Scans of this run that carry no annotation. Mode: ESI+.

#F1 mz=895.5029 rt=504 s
mz = [271.159,495.361,895.503]
intensity = [0.039,0.035,1.000]

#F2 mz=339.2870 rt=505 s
mz = [207.176,319.297,337.106,339.287]
intensity = [0.030,0.031,0.199,1.000]

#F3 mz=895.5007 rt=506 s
mz = [115.076,508.166,653.374,895.502]
intensity = [0.053,0.024,0.025,1.000]

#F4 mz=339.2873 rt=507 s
mz = [337.107,339.287]
intensity = [0.129,1.000]

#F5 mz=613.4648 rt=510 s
mz = [337.107,613.464]
intensity = [0.020,1.000]

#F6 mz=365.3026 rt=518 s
mz = [363.181,365.302]
intensity = [0.052,1.000]

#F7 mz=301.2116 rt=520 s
mz = [125.097,137.142,222.227,239.239,240.241,241.245,257.247,258.082,258.251,259.255,260.255,275.257,276.260,301.212]
intensity = [0.040,0.036,0.086,0.100,0.149,0.028,0.243,0.048,0.668,0.095,0.043,0.044,0.233,1.000]

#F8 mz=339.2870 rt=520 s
mz = [111.118,297.320,337.105,337.155,337.307,339.287]
intensity = [0.056,0.027,0.290,0.044,0.971,1.000]

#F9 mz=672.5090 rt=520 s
mz = [669.315,670.314,672.510]
intensity = [0.042,0.031,1.000]

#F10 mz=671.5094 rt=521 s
mz = [669.314,671.510]
intensity = [0.012,1.000]

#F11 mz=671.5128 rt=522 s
mz = [639.481,671.511]
intensity = [0.006,1.000]

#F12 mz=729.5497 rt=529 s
mz = [729.551]
intensity = [1.000]

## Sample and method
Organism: Cyanobacteria
Mass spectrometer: maXis
Study: Cyanobacteria Plate 32 33 34
